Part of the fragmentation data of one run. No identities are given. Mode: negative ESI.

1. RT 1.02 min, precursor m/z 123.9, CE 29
61.7 | 100
79.6 | 68
123.8 | 19
104.8 | 5
103.8 | 3

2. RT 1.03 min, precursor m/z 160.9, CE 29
116.7 | 100
130.9 | 7
100.8 | 6
132.8 | 5
161.0 | 4
112.8 | 4
142.9 | 3
72.8 | 3
96.8 | 3
88.9 | 2

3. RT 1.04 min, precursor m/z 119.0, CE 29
118.9 | 100
100.8 | 62
74.8 | 41
73.7 | 15
58.6 | 10
89.9 | 3
91.9 | 3
86.1 | 2
75.9 | 2

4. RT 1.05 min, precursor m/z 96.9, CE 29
96.7 | 100
52.7 | 2
78.9 | 1

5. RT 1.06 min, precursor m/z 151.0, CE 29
150.8 | 100
99.9 | 4
122.0 | 1
132.8 | 1
135.9 | 1
118.9 | 1

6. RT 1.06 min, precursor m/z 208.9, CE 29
190.9 | 100
208.9 | 85

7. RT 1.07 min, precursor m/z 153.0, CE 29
152.8 | 100
51.6 | 26
50.7 | 13
99.8 | 6
100.9 | 5
134.9 | 1
108.9 | 1

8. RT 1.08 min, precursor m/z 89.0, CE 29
88.8 | 100
87.9 | 18

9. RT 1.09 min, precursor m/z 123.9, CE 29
61.7 | 100
79.7 | 61
123.8 | 16
79.1 | 12
104.8 | 5
91.9 | 2
103.8 | 2

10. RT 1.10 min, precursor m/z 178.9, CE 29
134.7 | 100
160.9 | 62
142.9 | 32
118.8 | 21
88.8 | 18
130.9 | 8
148.8 | 6
112.7 | 5
86.7 | 4
106.5 | 4
100.8 | 4
116.8 | 3
179.0 | 3
159.9 | 2

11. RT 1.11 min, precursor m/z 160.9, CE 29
116.9 | 100
130.8 | 12
100.8 | 10
132.8 | 8
112.9 | 4
72.8 | 4
160.9 | 4
142.8 | 3
114.8 | 3
88.8 | 3
96.8 | 2

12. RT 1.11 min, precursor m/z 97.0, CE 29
96.7 | 100
52.8 | 3

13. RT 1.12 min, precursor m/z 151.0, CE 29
150.9 | 100
99.9 | 19
132.9 | 7
121.8 | 6
88.7 | 3
130.8 | 3
118.8 | 3
106.9 | 2
107.8 | 2
135.8 | 1
123.0 | 1
131.9 | 1
98.9 | 1
105.9 | 1
115.9 | 1

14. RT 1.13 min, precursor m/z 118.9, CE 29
118.9 | 100
100.8 | 45
74.8 | 29
73.7 | 23
90.9 | 11
89.8 | 8
58.7 | 8
88.7 | 5
98.8 | 4
86.3 | 4
61.9 | 2
75.9 | 2
91.9 | 1

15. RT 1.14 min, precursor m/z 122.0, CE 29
121.9 | 100
77.8 | 4
92.9 | 2

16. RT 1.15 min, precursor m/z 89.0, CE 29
88.8 | 100
74.9 | 1
58.9 | 1

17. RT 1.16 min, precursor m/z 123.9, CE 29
61.7 | 100
79.5 | 77
123.9 | 25
104.8 | 9
103.8 | 3
105.8 | 2

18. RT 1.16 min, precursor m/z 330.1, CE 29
269.9 | 100
271.0 | 12
226.0 | 9
158.9 | 4
242.1 | 3
198.0 | 3
156.9 | 3
168.0 | 3
152.1 | 2

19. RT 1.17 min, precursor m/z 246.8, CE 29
203.0 | 100
160.9 | 35

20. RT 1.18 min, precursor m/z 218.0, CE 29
120.8 | 100

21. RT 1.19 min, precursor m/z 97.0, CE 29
96.6 | 100
52.7 | 2

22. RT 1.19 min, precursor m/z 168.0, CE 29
123.8 | 100
148.0 | 60

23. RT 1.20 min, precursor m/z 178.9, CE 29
162.8 | 100
134.7 | 35
119.0 | 22
160.9 | 21
142.9 | 14
92.9 | 13
136.0 | 11
88.7 | 8
162.2 | 4
130.9 | 4
113.0 | 2

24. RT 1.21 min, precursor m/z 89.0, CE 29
88.8 | 100
88.0 | 26

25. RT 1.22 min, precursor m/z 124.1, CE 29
61.6 | 100
79.9 | 48
79.3 | 30
123.8 | 21
104.9 | 8
92.8 | 3
91.8 | 3
103.7 | 2

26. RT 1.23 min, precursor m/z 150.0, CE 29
150.0 | 100
132.9 | 58
133.9 | 3
106.9 | 3
130.8 | 1

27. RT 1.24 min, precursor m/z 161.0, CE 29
116.7 | 100
100.8 | 13
130.8 | 13
132.8 | 12
161.1 | 7
112.8 | 6
142.9 | 5
72.9 | 5
88.8 | 3
98.6 | 3
96.8 | 3
115.0 | 3
84.7 | 2

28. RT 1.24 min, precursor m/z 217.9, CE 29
120.8 | 100

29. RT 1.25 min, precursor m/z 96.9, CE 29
96.7 | 100
52.7 | 2

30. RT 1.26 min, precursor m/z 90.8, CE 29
90.8 | 100
70.9 | 1

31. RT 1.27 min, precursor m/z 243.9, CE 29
225.9 | 100
117.9 | 63
163.9 | 54
95.7 | 47
226.9 | 9
165.0 | 8
197.9 | 7
181.9 | 7
162.0 | 5
118.9 | 5
80.9 | 4
109.7 | 3
110.9 | 2

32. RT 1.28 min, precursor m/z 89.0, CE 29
88.8 | 100
60.0 | 1

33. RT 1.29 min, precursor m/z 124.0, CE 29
61.7 | 100
79.5 | 79
123.8 | 17
104.9 | 9
103.9 | 4

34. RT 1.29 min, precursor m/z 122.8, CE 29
122.9 | 100
77.8 | 7
104.0 | 6
105.0 | 6
94.4 | 3
95.1 | 2

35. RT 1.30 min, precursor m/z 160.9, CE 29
116.7 | 100
100.9 | 15
132.8 | 15
130.8 | 12
112.9 | 6
160.9 | 5
142.9 | 5
72.9 | 5
88.8 | 4
96.9 | 3
114.9 | 3
98.9 | 2

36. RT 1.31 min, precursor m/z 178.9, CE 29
134.7 | 100
160.9 | 86
142.9 | 53
118.9 | 30
88.7 | 23
162.9 | 14
130.9 | 12
112.9 | 10
148.9 | 8
86.8 | 7
124.9 | 7
158.8 | 6
116.9 | 6
135.8 | 5
179.0 | 5
106.7 | 4
106.0 | 3
92.9 | 3
70.8 | 3
140.9 | 2
100.9 | 2

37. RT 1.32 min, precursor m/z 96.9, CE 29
96.8 | 100
52.7 | 3

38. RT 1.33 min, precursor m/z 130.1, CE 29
129.9 | 100
129.0 | 6

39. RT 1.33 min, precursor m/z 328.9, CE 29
285.0 | 100
284.3 | 11
270.1 | 2
134.9 | 2

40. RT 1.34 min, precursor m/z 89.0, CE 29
74.9 | 100
71.0 | 2

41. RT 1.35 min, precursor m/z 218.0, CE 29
177.0 | 100
115.8 | 96
120.7 | 9
88.8 | 4
174.8 | 2

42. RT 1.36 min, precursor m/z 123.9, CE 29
61.7 | 100
79.6 | 83
123.9 | 26
104.9 | 10
91.9 | 3

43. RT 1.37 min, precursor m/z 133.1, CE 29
132.9 | 100

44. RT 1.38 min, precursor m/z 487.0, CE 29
243.0 | 100
200.0 | 3

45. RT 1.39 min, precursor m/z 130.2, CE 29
129.9 | 100
129.0 | 2

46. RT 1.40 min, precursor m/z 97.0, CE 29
96.8 | 100
52.6 | 2

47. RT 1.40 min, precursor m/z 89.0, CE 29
88.8 | 100
75.9 | 1

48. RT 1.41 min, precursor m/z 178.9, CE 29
134.6 | 100
160.7 | 82
142.8 | 46
88.6 | 35
132.9 | 35
118.8 | 25
148.8 | 16
130.9 | 10
112.7 | 8
86.8 | 7
158.7 | 6
106.7 | 6
116.9 | 5
178.9 | 3
162.9 | 3
100.8 | 3
70.8 | 2
151.1 | 2
125.0 | 2

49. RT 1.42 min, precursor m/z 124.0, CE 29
61.6 | 100
79.5 | 79
123.8 | 28
104.8 | 9
103.7 | 3

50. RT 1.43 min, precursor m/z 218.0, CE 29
87.8 | 100
146.0 | 8

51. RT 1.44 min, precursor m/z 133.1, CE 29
132.9 | 100
114.8 | 1

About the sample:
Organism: Nicotiana tabacum
Material: leaf
Method: LC-MS negative ion mode, Thermo LTQ
Strain: White Burley
Project: M-CMV infected Nicotiana tabacum
